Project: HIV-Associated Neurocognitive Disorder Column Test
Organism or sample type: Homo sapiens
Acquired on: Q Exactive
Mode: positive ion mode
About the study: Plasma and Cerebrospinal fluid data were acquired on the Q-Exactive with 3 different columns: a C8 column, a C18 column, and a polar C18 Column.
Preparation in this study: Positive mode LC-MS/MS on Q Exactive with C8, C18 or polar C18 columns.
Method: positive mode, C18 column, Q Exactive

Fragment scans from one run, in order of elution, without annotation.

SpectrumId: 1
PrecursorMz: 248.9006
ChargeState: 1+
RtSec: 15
mz: [62.9822,80.9482,82.9451,101.0083,119.0191,129.0033,131.0189,136.0483,137.0298,143.0190,147.0138,155.0190,159.0136,161.0296,165.0244,170.0300,171.0135,172.9664,173.0293,177.0244,184.0453,189.0244,190.9778,191.0402,191.0766,206.9551,207.0349,230.0511]
intensity: [4,7,5,4,10,39,4,9,3,41,100,5,11,36,3,15,4,2,10,8,8,89,4,62,12,6,12,6]

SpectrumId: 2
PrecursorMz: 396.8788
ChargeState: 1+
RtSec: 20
mz: [121.0165,145.0163,147.0324,154.9694,161.0479,163.0273,169.0347,171.0317,187.0450,189.0425,191.0225,194.9620,212.0598,212.9726,215.0222,231.0547,233.0336,238.9505,252.9204,270.9309,276.0261,277.0228,280.9621,295.0339,318.0508,337.0443,338.9211,354.8645]
intensity: [5,8,8,31,13,6,7,50,10,62,13,8,10,55,15,4,21,18,11,25,8,100,55,17,7,11,96,5]

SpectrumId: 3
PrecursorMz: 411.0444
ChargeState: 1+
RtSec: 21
mz: [84.9597,98.9753,116.9858,124.9909,134.9964,143.0016,158.9965,161.0121,177.0070,179.0229,185.0120,186.9913,203.0227,205.0019,223.0126,228.0175,229.0023,230.9809,247.0125,248.9918,267.0022,272.0073,272.9917,291.0022,309.0128,332.0289,351.0235,393.0343]
intensity: [6,18,18,4,15,18,17,37,19,6,13,9,19,31,23,4,6,4,9,28,26,5,12,100,32,15,8,4]

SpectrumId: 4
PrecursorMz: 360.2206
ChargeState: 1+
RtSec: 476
mz: [56.9657,319.1941,337.2048,355.2157,360.2206]
intensity: [3,73,100,4,25]

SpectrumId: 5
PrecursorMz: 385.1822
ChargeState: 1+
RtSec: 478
mz: [69.0703,72.9376,81.0701,85.0649,90.9479,95.0855,105.0703,108.9585,109.1012,119.0860,123.0423,133.1020,135.1169,137.0584,146.9738,147.1166,159.1173,161.1329,165.0003,175.1483,178.9808,179.0686,197.0786,237.1117,324.3266,367.3367,383.1694,385.1836]
intensity: [7,11,13,6,17,15,9,7,12,11,17,8,9,8,7,11,14,7,11,9,8,7,8,7,9,9,14,100]

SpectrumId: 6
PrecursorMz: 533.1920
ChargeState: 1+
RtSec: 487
mz: [57.0704,70.9626,97.1013,105.0698,133.1015,147.0801,147.1167,161.0960,164.0163,175.1116,178.9558,209.2318,219.7786,231.1743,249.1857,382.1832,427.9920,434.2847]
intensity: [5,2,2,3,2,4,2,75,4,34,2,2,2,84,6,100,2,2]

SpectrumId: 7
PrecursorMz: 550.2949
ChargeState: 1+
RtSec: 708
mz: [89.0593,90.9766,144.0906,158.9641,164.8270,226.9514,232.1504,237.8730,275.7687,277.9104,306.2206,421.5076,529.2665]
intensity: [4,100,5,64,5,62,4,5,5,10,6,5,5]
